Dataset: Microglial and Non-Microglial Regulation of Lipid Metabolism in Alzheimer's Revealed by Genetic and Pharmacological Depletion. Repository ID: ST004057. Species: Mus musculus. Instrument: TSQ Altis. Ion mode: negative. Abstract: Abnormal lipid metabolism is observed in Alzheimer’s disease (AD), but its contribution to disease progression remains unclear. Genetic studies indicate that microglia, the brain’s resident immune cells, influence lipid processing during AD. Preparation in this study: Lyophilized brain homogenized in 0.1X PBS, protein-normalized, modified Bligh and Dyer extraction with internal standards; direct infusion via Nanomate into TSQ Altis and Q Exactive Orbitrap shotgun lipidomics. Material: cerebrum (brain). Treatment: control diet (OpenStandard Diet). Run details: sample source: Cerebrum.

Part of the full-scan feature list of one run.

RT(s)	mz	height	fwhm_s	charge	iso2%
21	528.3	5.3e4	2	-	-
21	989.2	3.2e4	7	-	-
21	974.1	2.8e4	7	-	-
21	725.0	8.9e4	2	-	-
21	653.1	8.6e4	3	-	-
21	906.8	7.2e4	9	-	-
21	732.7	6.9e4	10	-	-
21	854.3	6.6e4	4	-	-
21	628.1	6.4e4	5	-	-
21	624.7	6.3e4	9	-	-
21	908.7	6.2e4	5	-	-
21	859.2	5.2e4	5	-	-
21	953.3	4.1e4	6	-	-
21	976.1	3.7e4	5	-	-
21	535.1	3.7e4	3	-	-
21	531.8	3.6e4	4	-	-
21	948.9	3.2e4	3	-	-
22	853.8	9.8e4	5	-	-
22	660.4	8.4e4	16	-	-
22	689.4	8.3e4	6	-	-
22	825.6	7.6e4	6	-	-
22	513.4	7.5e4	6	-	-
22	736.4	7.3e4	15	-	-
22	654.0	6.8e4	7	-	-
22	636.6	6.7e4	7	-	-
22	918.7	6.4e4	6	-	-
22	714.2	6.4e4	6	-	-
22	568.8	6.0e4	3	-	-
22	707.5	5.9e4	5	-	-
22	632.4	5.8e4	5	-	-
22	953.9	4.0e4	3	-	-
22	916.0	3.5e4	5	-	-
22	793.6	1.2e5	6	-	-
22	785.9	8.9e4	8	-	-
22	674.5	8.4e4	5	-	-
22	766.1	8.4e4	4	-	-
22	692.6	8.1e4	2	-	-
22	645.7	7.1e4	3	-	-
22	812.1	5.8e4	4	-	-
22	936.4	5.7e4	8	-	-
22	528.8	5.6e4	7	-	-
22	683.2	5.4e4	6	-	-
22	963.2	4.6e4	6	-	-
22	967.0	4.2e4	9	-	-
22	917.0	4.0e4	4	-	-
23	820.2	8.5e4	4	-	-
23	740.4	7.7e4	13	-	-
23	676.9	6.9e4	7	-	-
23	943.4	6.0e4	5	-	-
23	910.5	5.6e4	6	-	-
23	651.3	5.4e4	6	-	-
23	987.7	5.4e4	10	-	-
23	950.2	5.3e4	3	-	-
23	507.4	5.0e4	4	-	-
23	594.9	3.5e4	6	-	-
23	762.8	1.5e5	4	-	-
23	738.3	1.1e5	8	-	-
23	685.7	1.0e5	8	-	-
23	757.8	1.0e5	7	-	-
23	807.9	9.9e4	5	-	-
23	752.1	9.8e4	6	-	-
23	760.9	8.5e4	6	-	-
23	630.9	7.9e4	6	-	-
23	799.3	7.1e4	4	-	-
23	609.4	7.1e4	5	-	-
23	581.8	6.7e4	5	-	-
23	613.5	6.4e4	6	-	-
23	906.4	6.1e4	9	-	-
23	925.8	6.1e4	10	-	-
23	623.6	6.1e4	11	-	-
23	533.8	6.0e4	3	-	-
23	913.1	5.0e4	3	-	-
23	991.1	4.5e4	7	-	-
23	511.2	4.3e4	5	-	-
24	744.1	1.5e5	4	-	-
24	603.5	7.6e4	11	-	-
24	917.5	5.6e4	2	-	-
24	964.0	4.9e4	3	-	-
24	868.1	4.5e4	4	-	-
24	995.7	3.7e4	6	-	-
24	500.3	1.1e5	3	-	-
24	801.6	7.8e4	3	-	-
24	784.0	6.7e4	9	-	-
24	697.3	6.5e4	5	-	-
24	592.8	6.4e4	7	-	-
24	698.1	5.4e4	10	-	-
24	996.1	4.9e4	4	-	-
24	590.4	4.6e4	6	-	-
25	630.3	1.2e5	2	-	-
25	868.8	9.1e4	7	-	-
25	626.2	8.9e4	2	-	-
25	866.1	8.3e4	5	-	-
25	857.3	8.2e4	6	-	-
25	636.7	7.9e4	6	-	-
25	962.0	6.8e4	2	-	-
25	983.5	6.1e4	7	1	-
25	950.7	6.1e4	3	-	-
25	642.9	5.7e4	7	-	-
25	980.6	5.1e4	6	-	-
25	915.3	4.9e4	5	-	-
